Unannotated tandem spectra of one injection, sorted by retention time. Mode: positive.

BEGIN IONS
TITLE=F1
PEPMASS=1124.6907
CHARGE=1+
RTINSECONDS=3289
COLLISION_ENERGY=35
1066.649 100
1106.635 27
1065.819 24
995.630 7
1105.877 5
1038.478 5
1096.725 5
1067.712 3
994.811 2
END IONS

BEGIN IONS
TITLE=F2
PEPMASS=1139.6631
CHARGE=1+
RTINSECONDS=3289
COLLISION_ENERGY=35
1081.532 100
1121.553 41
1082.539 5
1111.483 3
1010.605 3
1053.520 3
END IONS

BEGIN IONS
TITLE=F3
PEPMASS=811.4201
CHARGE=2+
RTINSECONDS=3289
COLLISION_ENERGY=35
736.748 100
680.329 61
737.420 28
788.522 23
1165.520 22
722.771 14
666.504 11
1164.494 9
1166.514 8
1222.547 8
794.026 7
1066.484 6
728.117 6
723.426 6
END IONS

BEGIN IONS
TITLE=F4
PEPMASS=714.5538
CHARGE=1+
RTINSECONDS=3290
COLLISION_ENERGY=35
696.304 100
534.362 37
552.002 5
516.443 4
697.224 3
705.740 3
668.300 2
504.193 2
END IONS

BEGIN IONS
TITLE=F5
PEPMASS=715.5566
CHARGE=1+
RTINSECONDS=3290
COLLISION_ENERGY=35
697.363 100
535.425 20
687.465 15
692.165 10
395.023 6
699.466 6
670.967 6
443.275 6
436.826 5
517.535 5
599.368 5
627.942 4
609.325 4
686.608 4
END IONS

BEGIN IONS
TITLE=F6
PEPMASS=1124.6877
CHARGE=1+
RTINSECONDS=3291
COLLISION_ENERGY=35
1066.609 100
1065.668 46
1106.595 23
1105.654 9
995.567 6
1038.568 4
994.521 3
1096.638 3
1067.661 2
END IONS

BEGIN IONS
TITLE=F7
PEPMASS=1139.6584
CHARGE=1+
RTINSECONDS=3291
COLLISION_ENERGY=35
1081.572 100
1121.556 36
1010.478 5
1082.666 4
1053.489 3
1111.544 2
END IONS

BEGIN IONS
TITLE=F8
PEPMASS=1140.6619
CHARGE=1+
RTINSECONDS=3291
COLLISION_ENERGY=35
1082.580 100
1081.566 84
1122.579 39
1121.620 31
1010.561 4
1112.670 4
1011.631 3
1054.671 3
1053.590 3
1111.546 2
END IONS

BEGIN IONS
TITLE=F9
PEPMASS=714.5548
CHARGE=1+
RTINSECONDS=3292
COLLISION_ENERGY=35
696.348 100
534.201 26
552.116 4
379.038 4
697.510 3
END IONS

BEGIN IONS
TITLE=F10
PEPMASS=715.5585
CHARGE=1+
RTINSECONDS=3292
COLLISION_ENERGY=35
697.338 100
535.261 28
696.575 28
553.330 10
687.347 8
699.431 8
560.887 7
705.549 6
516.466 6
549.646 6
484.318 6
707.003 5
517.567 4
680.635 4
END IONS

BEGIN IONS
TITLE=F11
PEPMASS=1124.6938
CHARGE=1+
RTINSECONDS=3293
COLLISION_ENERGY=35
1066.641 100
1106.488 29
1065.792 28
995.671 7
1096.732 5
1038.627 5
994.688 3
1067.753 2
864.497 2
END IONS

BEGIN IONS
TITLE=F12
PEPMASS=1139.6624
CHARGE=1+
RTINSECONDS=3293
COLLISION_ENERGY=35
1081.535 100
1121.545 42
1010.650 4
1082.564 4
1111.543 4
1053.479 3
END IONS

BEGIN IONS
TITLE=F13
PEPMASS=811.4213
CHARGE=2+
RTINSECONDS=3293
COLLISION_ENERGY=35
736.766 100
680.231 42
737.470 31
1165.514 17
666.270 15
788.299 15
680.991 13
722.775 12
794.001 8
1066.464 8
1164.554 8
1222.526 7
728.194 7
789.044 6
END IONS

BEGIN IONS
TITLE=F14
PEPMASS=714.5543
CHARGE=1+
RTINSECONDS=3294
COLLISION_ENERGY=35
696.382 100
534.393 18
535.208 4
668.276 4
552.688 2
262.189 2
516.656 2
END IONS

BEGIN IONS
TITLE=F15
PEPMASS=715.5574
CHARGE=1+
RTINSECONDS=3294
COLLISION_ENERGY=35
697.307 100
535.080 24
699.355 9
698.317 7
695.960 5
577.528 5
512.687 4
549.281 4
552.901 4
505.351 3
221.132 3
669.166 3
576.660 3
535.737 3
END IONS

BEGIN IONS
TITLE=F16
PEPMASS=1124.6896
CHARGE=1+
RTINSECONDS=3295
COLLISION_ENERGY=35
1066.601 100
1065.662 42
1106.638 22
1105.763 11
995.569 7
1096.615 4
994.598 4
1038.567 3
1067.657 3
1095.763 2
END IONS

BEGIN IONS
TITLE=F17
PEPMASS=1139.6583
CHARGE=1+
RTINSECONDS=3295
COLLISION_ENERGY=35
1081.501 100
1121.581 38
1082.657 4
1053.580 3
1010.516 3
1111.634 3
END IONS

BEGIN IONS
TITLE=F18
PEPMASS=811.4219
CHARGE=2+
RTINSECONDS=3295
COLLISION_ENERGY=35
737.049 100
680.246 46
788.466 21
736.412 19
1165.497 17
680.984 16
723.024 16
1222.565 9
1066.442 8
666.247 8
1164.493 8
794.085 7
738.039 7
1166.535 6
END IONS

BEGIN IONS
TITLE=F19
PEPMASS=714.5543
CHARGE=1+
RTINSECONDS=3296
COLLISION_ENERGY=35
696.328 100
534.435 14
516.386 6
552.007 4
697.260 4
377.076 2
END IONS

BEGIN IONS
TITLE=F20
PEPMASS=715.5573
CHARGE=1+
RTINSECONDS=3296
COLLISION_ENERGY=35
697.557 100
696.798 48
535.576 18
534.390 16
493.308 11
552.516 10
376.888 7
372.068 6
698.542 6
524.581 6
405.394 5
517.320 4
428.439 4
282.995 4
END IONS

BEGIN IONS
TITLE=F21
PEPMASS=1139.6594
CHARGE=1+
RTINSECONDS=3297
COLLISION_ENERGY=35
1081.517 100
1121.578 38
1082.666 4
1010.462 4
1053.608 3
1111.723 3
END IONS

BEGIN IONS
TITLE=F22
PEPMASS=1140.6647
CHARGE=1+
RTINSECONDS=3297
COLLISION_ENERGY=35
1082.587 100
1081.616 66
1122.619 42
1121.612 27
1011.606 4
1054.581 3
1112.557 3
1010.543 2
1053.568 2
1083.475 2
1111.655 2
END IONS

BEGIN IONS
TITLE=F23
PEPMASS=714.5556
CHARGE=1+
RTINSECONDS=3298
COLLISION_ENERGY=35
696.364 100
534.415 24
697.429 9
516.519 3
674.449 3
378.400 3
231.007 3
END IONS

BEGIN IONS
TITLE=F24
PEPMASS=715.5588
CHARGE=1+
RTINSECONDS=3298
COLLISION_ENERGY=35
696.932 100
697.662 71
554.475 62
535.350 57
698.529 24
534.349 22
552.601 22
370.193 22
705.725 18
566.654 14
643.458 11
283.269 11
549.727 10
679.375 9
END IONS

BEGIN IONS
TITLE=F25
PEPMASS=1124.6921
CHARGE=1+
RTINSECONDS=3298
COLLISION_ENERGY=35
1066.703 100
1066.076 56
1106.675 31
995.605 11
1106.021 8
1096.664 5
1038.638 4
864.578 3
1067.604 3
899.618 3
END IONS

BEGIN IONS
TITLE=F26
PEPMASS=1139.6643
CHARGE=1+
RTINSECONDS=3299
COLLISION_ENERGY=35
1081.531 100
1121.575 37
1082.464 5
1111.621 3
1010.410 3
1053.720 3
END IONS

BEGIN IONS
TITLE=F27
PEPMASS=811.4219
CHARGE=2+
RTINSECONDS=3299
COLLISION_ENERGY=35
736.770 100
680.203 55
737.474 33
1165.472 21
788.305 20
680.990 14
722.839 14
666.481 13
789.034 11
793.660 10
1164.515 9
1066.512 8
1222.611 7
1166.448 7
END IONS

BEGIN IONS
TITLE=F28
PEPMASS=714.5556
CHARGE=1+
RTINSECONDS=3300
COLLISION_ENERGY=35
696.355 100
534.327 17
697.420 12
283.254 7
548.829 7
377.258 6
553.753 5
706.849 5
578.492 3
599.279 3
552.226 3
625.445 3
311.169 3
445.287 3
END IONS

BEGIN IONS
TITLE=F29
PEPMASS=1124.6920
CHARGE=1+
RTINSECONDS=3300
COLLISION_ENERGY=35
1066.586 100
1065.730 22
1106.690 21
995.627 8
1106.006 7
1038.591 4
1096.680 4
1067.618 4
864.495 3
994.803 2
END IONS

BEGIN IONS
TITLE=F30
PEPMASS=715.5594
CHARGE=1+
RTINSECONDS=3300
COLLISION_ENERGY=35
697.338 100
535.399 54
553.450 12
698.597 10
527.805 10
648.774 9
284.238 8
329.890 8
549.050 7
564.606 7
679.474 6
464.017 6
669.404 5
569.771 5
END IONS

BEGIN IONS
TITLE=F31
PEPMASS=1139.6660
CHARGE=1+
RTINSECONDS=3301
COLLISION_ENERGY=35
1081.517 100
1121.569 42
1010.453 5
1082.645 4
1111.591 3
1053.541 3
END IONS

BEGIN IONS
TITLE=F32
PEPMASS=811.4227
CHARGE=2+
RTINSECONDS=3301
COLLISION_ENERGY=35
736.881 100
680.488 39
788.333 15
1165.533 13
723.008 11
679.804 10
793.750 9
666.535 9
1164.517 7
1222.506 7
1066.527 5
1166.478 5
789.071 4
1065.511 4
END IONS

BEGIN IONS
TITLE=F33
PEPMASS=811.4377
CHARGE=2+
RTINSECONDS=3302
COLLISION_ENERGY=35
736.948 100
680.571 39
788.504 20
1165.489 16
679.964 16
723.002 14
666.600 11
794.032 7
1066.561 6
1222.603 6
1164.416 5
802.205 4
1221.617 4
681.415 4
END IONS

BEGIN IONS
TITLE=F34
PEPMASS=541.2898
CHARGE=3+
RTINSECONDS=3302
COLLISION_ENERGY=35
736.584 100
491.483 12
509.721 9
497.914 5
680.105 4
525.765 3
482.039 3
582.704 2
END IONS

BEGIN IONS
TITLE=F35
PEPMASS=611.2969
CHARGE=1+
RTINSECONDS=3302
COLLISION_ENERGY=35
450.270 100
399.276 82
398.272 60
449.217 58
579.304 39
397.209 38
448.258 15
438.127 14
195.038 12
370.355 11
369.249 9
196.159 7
437.164 7
367.261 7
END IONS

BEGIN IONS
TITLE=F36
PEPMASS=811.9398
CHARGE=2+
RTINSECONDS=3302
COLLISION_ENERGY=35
737.373 100
681.006 55
736.771 42
788.971 32
680.231 26
738.050 23
1166.467 15
723.569 12
667.079 11
1165.440 10
794.650 8
666.272 8
1223.635 7
793.856 7
END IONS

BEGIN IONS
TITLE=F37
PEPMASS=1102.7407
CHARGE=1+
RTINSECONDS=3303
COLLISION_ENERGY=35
666.359 100
665.257 70
1084.661 37
1044.387 28
647.340 26
648.358 23
486.288 20
485.337 17
892.504 12
608.375 11
607.254 10
971.387 9
893.343 8
1083.993 8
END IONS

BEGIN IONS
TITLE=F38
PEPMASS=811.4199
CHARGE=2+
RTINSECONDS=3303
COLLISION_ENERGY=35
736.832 100
680.393 64
737.565 31
788.593 23
1165.566 19
722.942 17
666.250 12
793.586 10
1066.496 9
1164.514 8
1222.573 7
1166.612 7
667.077 5
728.562 5
END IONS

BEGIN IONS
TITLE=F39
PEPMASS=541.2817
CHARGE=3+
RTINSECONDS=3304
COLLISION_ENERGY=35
736.506 100
491.309 13
509.746 9
525.769 5
680.091 5
497.677 3
737.468 3
END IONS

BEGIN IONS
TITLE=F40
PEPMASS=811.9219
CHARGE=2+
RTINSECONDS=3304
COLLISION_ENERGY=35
737.456 100
681.067 49
736.688 25
680.132 20
788.865 17
1166.508 17
1165.559 13
667.011 10
723.481 9
1223.519 7
794.450 7
738.375 6
1164.576 6
728.459 6
END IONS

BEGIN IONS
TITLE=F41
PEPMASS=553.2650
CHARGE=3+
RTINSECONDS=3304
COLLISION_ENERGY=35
690.512 100
541.884 38
631.793 33
676.515 30
733.067 27
632.529 27
621.937 23
701.537 23
532.409 20
538.385 18
533.559 16
457.181 15
575.337 15
451.538 15
END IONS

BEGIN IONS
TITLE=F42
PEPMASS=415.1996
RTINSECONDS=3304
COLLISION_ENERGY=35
396.186 100
406.842 74
404.071 41
399.766 26
378.331 15
232.820 14
397.213 13
392.090 12
387.726 11
240.077 10
241.238 9
384.020 9
365.009 8
255.106 7
END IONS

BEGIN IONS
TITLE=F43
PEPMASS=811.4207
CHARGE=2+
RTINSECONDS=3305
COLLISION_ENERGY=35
736.741 100
680.247 47
737.429 39
788.430 19
1165.558 19
681.009 15
722.807 12
666.512 12
1164.509 9
1166.529 9
1222.479 8
1066.468 8
789.075 8
793.594 7
END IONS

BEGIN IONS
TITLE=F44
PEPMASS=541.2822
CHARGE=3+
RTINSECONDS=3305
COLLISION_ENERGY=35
736.537 100
491.435 13
509.692 9
737.392 6
525.773 6
680.103 4
497.656 3
END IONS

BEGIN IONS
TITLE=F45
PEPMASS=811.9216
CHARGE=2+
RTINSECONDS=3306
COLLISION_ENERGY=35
737.547 100
736.892 76
680.990 64
680.201 32
788.820 21
1166.456 20
666.722 17
723.557 16
1165.459 14
793.831 10
1223.524 10
789.437 9
794.565 9
1067.486 8
END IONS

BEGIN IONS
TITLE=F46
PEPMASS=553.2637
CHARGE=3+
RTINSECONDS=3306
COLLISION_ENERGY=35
690.289 100
691.029 84
541.668 69
631.803 57
533.570 48
632.447 47
575.539 44
733.032 42
676.963 34
425.989 30
456.991 30
481.363 30
538.590 30
702.020 29
END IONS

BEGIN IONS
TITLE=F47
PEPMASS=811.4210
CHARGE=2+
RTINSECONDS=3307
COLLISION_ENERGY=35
736.774 100
680.654 43
737.493 30
679.995 23
788.607 19
723.073 18
1165.565 16
666.418 14
793.721 12
1164.634 10
1066.545 8
1222.491 6
1065.571 6
728.078 5
END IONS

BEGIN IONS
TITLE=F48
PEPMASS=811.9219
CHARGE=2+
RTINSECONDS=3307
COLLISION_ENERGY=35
737.484 100
680.981 50
736.715 45
788.860 25
680.159 23
1166.523 17
794.144 15
1165.544 12
723.415 11
666.954 10
1223.592 8
802.620 6
1222.603 6
1067.464 6
END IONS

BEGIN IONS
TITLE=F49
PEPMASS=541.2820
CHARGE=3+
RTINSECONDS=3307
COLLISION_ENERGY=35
736.534 100
491.331 11
509.708 9
680.044 6
525.732 5
497.705 3
626.290 2
END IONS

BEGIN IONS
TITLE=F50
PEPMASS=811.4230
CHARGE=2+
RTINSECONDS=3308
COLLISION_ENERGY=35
736.956 100
680.252 44
788.521 20
1165.492 16
680.888 12
666.155 11
722.961 11
793.685 7
1066.476 6
1222.505 6
1065.432 5
1164.452 4
1166.547 4
728.502 4
END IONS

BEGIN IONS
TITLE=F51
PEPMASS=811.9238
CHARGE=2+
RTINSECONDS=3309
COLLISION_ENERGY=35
737.310 100
680.978 53
736.708 41
680.270 32
737.979 29
788.811 20
1166.509 20
723.546 18
666.941 16
1165.544 13
789.455 12
794.371 11
722.709 10
1223.511 9
END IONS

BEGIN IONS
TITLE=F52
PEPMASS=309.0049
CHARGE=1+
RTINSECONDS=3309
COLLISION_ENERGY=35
281.025 100
245.028 87
266.930 38
246.126 15
203.093 14
280.009 12
265.950 11
202.027 11
244.075 11
210.121 10
209.156 9
176.033 7
282.075 5
175.026 3
END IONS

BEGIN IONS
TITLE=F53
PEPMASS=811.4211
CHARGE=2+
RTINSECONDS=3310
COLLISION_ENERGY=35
736.772 100
680.253 44
737.477 33
1165.537 20
788.301 16
681.025 16
722.767 14
1164.704 12
666.556 12
1222.535 9
789.046 8
793.362 8
1066.514 7
665.938 7
END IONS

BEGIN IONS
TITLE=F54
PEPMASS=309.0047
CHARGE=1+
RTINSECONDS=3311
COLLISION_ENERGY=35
280.999 100
245.060 90
266.978 38
203.091 23
265.929 15
280.116 14
246.056 14
244.156 10
210.214 10
202.055 10
209.231 8
176.028 6
175.097 5
181.032 3
END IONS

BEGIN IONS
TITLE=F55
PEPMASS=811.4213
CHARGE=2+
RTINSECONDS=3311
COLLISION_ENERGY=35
736.950 100
680.177 34
680.984 16
1165.464 13
722.968 11
666.080 10
788.267 10
793.603 8
788.907 7
667.009 6
1164.474 6
1066.486 6
1222.616 5
728.564 4
END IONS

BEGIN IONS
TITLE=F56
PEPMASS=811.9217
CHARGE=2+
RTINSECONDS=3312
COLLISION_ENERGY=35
737.117 100
680.703 37
788.849 19
737.917 19
666.507 13
1166.506 12
679.961 10
723.180 10
681.436 9
1165.552 9
728.602 6
789.475 5
1164.407 5
1223.587 5
END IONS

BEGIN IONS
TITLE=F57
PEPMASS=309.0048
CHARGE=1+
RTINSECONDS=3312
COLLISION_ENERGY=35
281.029 100
245.088 91
266.904 39
202.955 22
246.134 15
265.889 13
209.076 12
201.924 12
244.177 11
280.017 11
210.047 9
175.994 6
175.095 5
239.029 3
END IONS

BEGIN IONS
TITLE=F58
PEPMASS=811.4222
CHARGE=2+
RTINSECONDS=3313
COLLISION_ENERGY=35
736.965 100
680.245 37
1165.523 19
788.358 17
722.973 12
666.290 11
680.861 9
793.473 8
1066.552 7
1222.574 7
789.194 6
1166.502 6
802.184 6
1164.445 5
END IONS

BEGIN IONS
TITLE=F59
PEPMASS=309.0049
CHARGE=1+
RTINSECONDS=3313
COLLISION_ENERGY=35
281.004 100
245.043 92
267.009 40
203.103 20
202.088 13
246.045 13
265.910 12
244.035 10
210.107 10
280.096 10
209.093 9
175.978 7
175.051 5
181.090 4
END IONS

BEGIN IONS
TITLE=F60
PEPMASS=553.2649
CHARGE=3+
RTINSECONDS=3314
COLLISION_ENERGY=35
690.280 100
691.041 96
632.042 87
575.502 54
533.657 47
701.433 46
542.103 44
621.970 41
746.991 40
676.247 36
489.567 35
681.812 35
676.938 32
425.991 31
END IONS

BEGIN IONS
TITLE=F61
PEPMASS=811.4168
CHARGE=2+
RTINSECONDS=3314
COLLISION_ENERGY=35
736.926 100
680.485 40
788.556 17
1165.428 15
666.343 12
722.778 9
793.651 9
1222.539 8
1066.516 7
737.942 6
1166.537 6
679.812 6
723.467 5
1065.403 4
END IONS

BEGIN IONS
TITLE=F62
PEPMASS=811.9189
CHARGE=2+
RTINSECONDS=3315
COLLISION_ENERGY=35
737.354 100
736.747 57
680.816 53
738.067 35
788.812 27
723.187 26
680.149 25
1166.558 21
794.215 20
681.498 19
1165.578 16
666.832 13
1223.606 11
789.545 10
END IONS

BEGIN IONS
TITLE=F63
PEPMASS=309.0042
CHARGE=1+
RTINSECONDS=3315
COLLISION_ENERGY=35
280.996 100
245.061 97
266.957 40
202.981 20
246.125 18
265.931 16
280.150 14
202.032 10
244.078 10
210.178 9
176.012 6
209.071 6
282.107 5
174.942 5
END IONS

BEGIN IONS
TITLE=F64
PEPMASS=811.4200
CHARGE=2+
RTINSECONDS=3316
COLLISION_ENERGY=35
736.797 100
680.268 53
737.478 39
788.607 23
1165.569 22
680.975 16
722.760 14
666.375 11
1222.506 11
794.055 10
1066.367 8
728.021 8
1166.557 6
1164.494 6
END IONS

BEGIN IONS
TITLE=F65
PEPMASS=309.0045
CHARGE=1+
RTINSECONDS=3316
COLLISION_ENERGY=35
281.028 100
245.063 95
267.025 34
203.035 22
246.148 15
265.990 13
201.987 13
244.084 11
209.163 10
210.173 10
280.023 9
176.093 5
175.083 5
181.086 3
END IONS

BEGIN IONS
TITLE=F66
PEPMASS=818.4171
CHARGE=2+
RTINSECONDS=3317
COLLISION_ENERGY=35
786.604 100
1164.493 46
736.374 43
778.199 40
679.785 32
1065.410 27
801.048 23
1165.576 23
736.978 22
680.414 20
1221.488 19
777.507 17
722.602 16
744.259 15
END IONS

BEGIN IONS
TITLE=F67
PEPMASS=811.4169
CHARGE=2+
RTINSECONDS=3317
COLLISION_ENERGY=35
736.745 100
680.242 52
737.433 30
788.532 25
722.915 18
666.225 17
1165.515 16
680.956 15
1222.547 10
793.739 10
1164.452 9
728.012 8
1066.463 7
995.435 6
END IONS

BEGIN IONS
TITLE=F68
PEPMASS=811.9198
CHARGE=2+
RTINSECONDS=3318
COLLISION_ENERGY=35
737.445 100
680.820 30
736.724 26
789.016 25
680.213 19
1166.588 15
723.500 15
1165.592 10
794.410 8
681.446 8
666.705 8
1067.541 6
1223.586 6
1164.591 6
END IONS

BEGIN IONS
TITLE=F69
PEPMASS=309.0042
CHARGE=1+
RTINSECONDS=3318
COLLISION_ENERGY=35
281.058 100
245.056 94
267.034 41
203.023 20
246.122 14
265.965 13
280.197 13
201.981 12
210.161 12
244.077 10
209.095 7
176.060 6
181.108 3
175.034 3
END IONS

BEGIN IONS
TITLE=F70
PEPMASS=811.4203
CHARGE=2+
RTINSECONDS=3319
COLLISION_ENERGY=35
736.756 100
680.669 59
737.512 39
788.552 31
1165.493 20
666.487 19
679.914 16
1222.461 11
722.769 11
794.048 10
1164.497 9
1066.485 8
728.146 8
1166.488 6
END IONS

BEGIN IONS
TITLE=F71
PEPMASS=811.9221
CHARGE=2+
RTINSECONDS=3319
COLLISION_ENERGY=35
737.141 100
680.968 33
680.245 25
789.061 20
737.913 18
1166.565 14
723.285 11
1165.554 10
666.935 9
793.985 8
1067.423 6
666.112 6
1223.606 5
723.938 4
END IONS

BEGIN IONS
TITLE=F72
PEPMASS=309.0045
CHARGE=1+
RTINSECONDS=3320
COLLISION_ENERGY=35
280.997 100
245.094 90
266.910 31
203.075 21
246.096 14
210.099 13
280.133 13
244.123 13
202.007 13
265.911 11
209.160 11
176.050 4
175.083 4
239.027 3
END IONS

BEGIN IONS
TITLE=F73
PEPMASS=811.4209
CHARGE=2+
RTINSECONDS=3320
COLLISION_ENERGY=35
737.057 100
680.230 44
736.392 19
1165.513 18
680.996 17
722.970 16
788.334 14
666.196 13
1164.485 10
793.665 10
1222.513 9
789.029 8
1066.469 7
737.934 5
END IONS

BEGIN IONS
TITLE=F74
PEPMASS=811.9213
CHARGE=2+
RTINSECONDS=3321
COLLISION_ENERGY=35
737.493 100
680.822 33
736.598 28
789.033 24
680.140 24
1166.535 16
666.732 14
681.517 12
723.510 12
1165.586 12
1223.434 8
794.071 7
1164.508 6
802.695 5
END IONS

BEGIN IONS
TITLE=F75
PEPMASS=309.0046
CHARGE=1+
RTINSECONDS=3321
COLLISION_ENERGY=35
281.047 100
245.060 76
266.975 32
203.072 19
246.142 14
265.957 13
244.137 10
280.029 10
209.097 9
202.067 9
210.159 6
175.971 4
174.984 3
238.961 3
END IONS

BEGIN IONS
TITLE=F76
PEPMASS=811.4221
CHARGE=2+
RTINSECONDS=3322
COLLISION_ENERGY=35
736.785 100
680.363 64
737.468 34
788.558 25
1165.533 21
722.830 14
666.490 13
1164.512 8
793.702 8
1222.569 6
1066.475 6
723.574 6
1166.512 5
802.073 5
END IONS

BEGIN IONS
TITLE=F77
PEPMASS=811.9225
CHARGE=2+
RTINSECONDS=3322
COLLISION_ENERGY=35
737.444 100
680.978 44
736.668 32
789.019 24
680.161 22
1166.468 14
666.982 10
723.606 10
1165.445 8
794.436 8
666.229 8
1223.614 8
728.476 6
1066.497 6
END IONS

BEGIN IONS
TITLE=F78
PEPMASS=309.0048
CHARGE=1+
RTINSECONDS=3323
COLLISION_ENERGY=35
281.057 100
245.068 89
266.944 34
203.001 18
244.193 16
246.142 15
280.190 14
265.942 13
202.007 13
210.122 10
209.041 9
176.113 7
175.116 4
181.111 3
END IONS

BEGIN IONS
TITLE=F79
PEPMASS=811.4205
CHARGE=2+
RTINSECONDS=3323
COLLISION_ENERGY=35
736.946 100
680.221 39
1165.552 14
666.224 14
681.087 13
788.410 13
722.871 11
793.666 9
1222.582 8
1066.456 6
737.874 6
1164.479 6
789.168 5
1221.666 4
END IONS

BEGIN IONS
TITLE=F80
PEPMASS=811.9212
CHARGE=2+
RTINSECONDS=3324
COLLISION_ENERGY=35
737.486 100
680.677 54
736.693 36
788.813 17
723.541 16
1166.502 14
666.696 12
1165.507 11
681.425 10
794.177 10
679.758 8
789.479 7
1164.474 7
728.557 6
END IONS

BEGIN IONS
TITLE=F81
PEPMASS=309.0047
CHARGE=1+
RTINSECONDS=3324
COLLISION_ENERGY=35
281.033 100
245.104 94
266.943 36
203.071 22
246.162 14
280.084 13
202.017 12
265.927 12
244.164 11
209.128 11
210.189 8
174.976 5
176.018 5
181.113 3
END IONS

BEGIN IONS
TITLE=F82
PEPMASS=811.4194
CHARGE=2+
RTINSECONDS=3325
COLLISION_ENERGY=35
736.943 100
680.361 46
788.463 21
1165.511 14
722.952 12
666.227 9
1222.602 7
793.632 7
1066.493 6
1164.538 5
737.920 4
1166.536 4
728.303 4
802.092 4
END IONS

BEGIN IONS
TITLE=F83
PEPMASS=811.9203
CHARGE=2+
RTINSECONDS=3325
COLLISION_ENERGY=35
737.130 100
680.978 48
737.891 24
788.880 22
680.192 18
1165.619 14
666.876 14
1166.503 13
723.558 11
794.128 9
1164.577 9
1067.480 8
1223.427 7
722.831 7
END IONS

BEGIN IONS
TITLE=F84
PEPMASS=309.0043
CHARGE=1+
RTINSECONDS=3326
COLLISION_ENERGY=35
280.974 100
245.015 92
266.981 34
203.026 22
246.104 15
265.925 13
244.100 13
201.998 11
280.043 11
210.231 10
209.153 9
176.043 6
174.991 5
181.137 3
END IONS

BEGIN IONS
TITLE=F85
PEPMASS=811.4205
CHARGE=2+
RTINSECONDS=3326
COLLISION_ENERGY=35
736.714 100
680.177 50
737.456 25
788.243 16
1165.537 15
1164.487 12
666.201 12
680.965 11
722.764 10
1066.424 7
794.022 7
1222.525 7
788.932 6
1065.396 6
END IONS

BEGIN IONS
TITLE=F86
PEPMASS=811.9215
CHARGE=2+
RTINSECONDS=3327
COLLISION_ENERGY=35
737.476 100
680.798 41
736.682 36
788.832 25
680.142 19
1166.588 17
1165.547 14
794.242 13
681.459 11
723.554 11
1223.684 8
728.676 7
666.089 7
802.573 6
END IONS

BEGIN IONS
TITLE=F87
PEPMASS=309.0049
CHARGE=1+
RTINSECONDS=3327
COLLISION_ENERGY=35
281.049 100
245.078 92
267.041 36
202.991 21
201.987 13
246.052 12
265.947 12
280.078 12
244.042 11
209.126 9
210.118 7
176.012 4
175.035 4
181.104 3
END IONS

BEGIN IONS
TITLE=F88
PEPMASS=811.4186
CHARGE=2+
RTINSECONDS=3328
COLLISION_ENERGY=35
736.832 100
680.265 54
737.558 23
788.529 22
1165.520 16
680.969 16
723.017 12
666.122 10
1164.495 9
1222.616 8
793.862 7
1066.510 6
1166.531 6
1065.436 5
END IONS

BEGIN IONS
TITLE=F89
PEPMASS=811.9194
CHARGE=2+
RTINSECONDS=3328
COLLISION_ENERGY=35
737.531 100
680.549 63
736.775 51
788.967 25
1166.467 18
794.095 16
681.381 14
666.802 9
723.581 9
1165.522 8
1223.592 8
666.202 7
722.854 6
1164.495 6
END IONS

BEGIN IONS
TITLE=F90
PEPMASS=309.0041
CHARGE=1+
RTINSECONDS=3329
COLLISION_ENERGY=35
281.123 100
245.068 88
266.967 31
203.056 18
280.194 15
246.130 14
201.993 12
265.909 11
208.990 10
244.062 9
210.163 9
176.065 6
175.040 4
181.038 3
END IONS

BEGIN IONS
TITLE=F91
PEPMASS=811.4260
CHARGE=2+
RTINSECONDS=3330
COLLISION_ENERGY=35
736.930 100
680.542 49
1165.508 20
788.488 16
666.372 15
722.953 14
793.712 10
679.802 8
1222.590 8
727.960 6
1164.445 6
1166.470 6
1066.433 5
737.920 5
END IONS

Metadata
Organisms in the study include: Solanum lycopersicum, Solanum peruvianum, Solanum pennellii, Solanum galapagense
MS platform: LTQ-FT (Thermo Fisher Scientific)
This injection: cultivar: LA0372; tissue: fruit; organism: Solanum peruvianum
Project: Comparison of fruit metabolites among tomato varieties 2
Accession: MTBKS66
